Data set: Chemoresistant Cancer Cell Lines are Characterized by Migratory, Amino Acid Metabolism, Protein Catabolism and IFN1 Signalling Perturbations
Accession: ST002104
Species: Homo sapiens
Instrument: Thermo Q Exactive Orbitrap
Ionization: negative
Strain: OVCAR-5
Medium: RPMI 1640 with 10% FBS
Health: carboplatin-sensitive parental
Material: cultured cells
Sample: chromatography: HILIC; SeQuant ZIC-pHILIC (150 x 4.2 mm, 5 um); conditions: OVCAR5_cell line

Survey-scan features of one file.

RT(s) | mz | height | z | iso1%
246 | 201.1492 | 4.4e9 | 1 | 12
246 | 221.8002 | 2.1e7 | - | -
246 | 389.9780 | 1.1e7 | - | -
246 | 310.7329 | 1.1e7 | - | -
246 | 476.9122 | 5.6e6 | - | -
246 | 227.7929 | 4.9e6 | - | -
247 | 204.1575 | 3.5e6 | - | -
247 | 559.4570 | 3.5e6 | - | -
248 | 201.1865 | 1.6e7 | - | -
249 | 403.3057 | 4.8e7 | 1 | 27
249 | 314.7285 | 1.6e7 | - | -
249 | 290.0818 | 1.1e7 | - | -
249 | 316.7257 | 6.6e6 | - | -
249 | 567.8429 | 4.0e6 | - | -
249 | 569.8418 | 3.1e6 | - | -
250 | 203.1546 | 4.3e7 | - | -
250 | 312.7305 | 2.2e7 | - | -
250 | 478.9102 | 1.0e7 | 1 | 23
250 | 387.9805 | 8.2e6 | 1 | 23
250 | 613.4484 | 5.6e6 | 1 | 40
250 | 292.0803 | 4.9e6 | - | -
250 | 391.9756 | 4.4e6 | - | -
250 | 405.6585 | 3.4e6 | - | -
250 | 379.0138 | 3.3e6 | - | -
251 | 225.7955 | 1.8e7 | - | -
252 | 201.1238 | 1.8e7 | - | -
252 | 263.0707 | 3.3e6 | - | -
253 | 401.6627 | 6.4e6 | - | -
253 | 201.2246 | 4.2e6 | - | -
253 | 199.1342 | 2.9e6 | - | -
257 | 403.6609 | 5.3e6 | - | -
258 | 114.9015 | 8.3e6 | - | -
260 | 188.0750 | 3.4e6 | - | -
262 | 514.3238 | 7.9e6 | - | -
262 | 116.8994 | 4.8e6 | - | -
262 | 232.7633 | 3.1e6 | - | -
263 | 474.6275 | 4.8e6 | - | -
263 | 476.6257 | 2.8e6 | - | -
265 | 513.3282 | 5.1e6 | - | -
268 | 451.3280 | 4.8e6 | 1 | 30
269 | 279.0804 | 8.5e6 | 1 | 18
269 | 472.6295 | 5.1e6 | - | -
270 | 129.0555 | 2.8e8 | 1 | 7
270 | 115.0762 | 1.3e7 | 1 | 10
270 | 350.1173 | 1.2e7 | 1 | 16
270 | 242.1865 | 7.7e6 | - | -
270 | 182.0456 | 3.0e6 | - | -
270 | 174.0592 | 2.8e6 | - | -
271 | 202.1082 | 3.9e7 | 1 | 9
271 | 217.1441 | 1.9e7 | 1 | 10
271 | 159.0660 | 1.6e7 | 1 | 8
271 | 236.0925 | 6.2e6 | - | -
271 | 298.1892 | 4.7e6 | 2 | 31
271 | 127.0399 | 4.4e6 | - | -
271 | 597.3859 | 3.9e6 | 1 | 34
271 | 145.0867 | 3.1e6 | - | -
272 | 192.0663 | 2.4e7 | 1 | 10
272 | 226.5516 | 1.8e7 | 2 | 22
272 | 212.8343 | 8.1e6 | - | -
272 | 454.1104 | 6.3e6 | 1 | 21
272 | 194.8683 | 6.2e6 | - | -
272 | 196.8665 | 5.4e6 | - | -
272 | 285.7989 | 3.3e6 | - | -
272 | 303.7648 | 3.2e6 | - | -
272 | 376.1329 | 3.2e6 | - | -
272 | 241.1190 | 3.1e6 | - | -
272 | 225.1605 | 2.4e7 | 1 | 13
274 | 134.8651 | 8.4e6 | - | -
279 | 371.2180 | 1.5e7 | 1 | 20
279 | 185.1054 | 3.4e6 | 2 | 23
281 | 433.1396 | 3.3e6 | 1 | 24
286 | 232.7635 | 5.9e6 | - | -
286 | 234.7611 | 4.0e6 | - | -
286 | 230.7659 | 3.4e6 | - | -
287 | 96.9353 | 3.3e6 | - | -
289 | 103.0398 | 3.4e6 | - | -
291 | 118.9039 | 2.4e7 | - | -
292 | 114.9015 | 1.1e7 | - | -
292 | 116.8994 | 8.0e6 | - | -
292 | 214.7976 | 2.9e6 | - | -
292 | 120.9010 | 8.2e6 | - | -
292 | 96.9354 | 3.5e6 | - | -
293 | 103.0398 | 4.3e6 | - | -
295 | 116.9068 | 2.4e7 | 1 | 1
297 | 112.9854 | 2.2e7 | - | -
300 | 103.0398 | 5.2e6 | - | -
302 | 96.9354 | 4.4e6 | - | -
302 | 209.8274 | 4.2e6 | - | -
303 | 298.7603 | 9.4e6 | - | -
307 | 205.8319 | 8.0e7 | - | -
307 | 203.8340 | 6.4e7 | - | -
307 | 294.7644 | 5.6e7 | 1 | 2
307 | 292.7667 | 3.5e7 | - | -
307 | 207.8297 | 3.1e7 | - | -
307 | 185.8680 | 1.4e7 | 1 | 1
307 | 96.9354 | 4.5e6 | - | -
307 | 189.8643 | 3.0e6 | - | -
308 | 103.0398 | 5.8e6 | 1 | 6
319 | 103.0398 | 5.0e6 | - | -
322 | 307.1117 | 3.7e6 | - | -
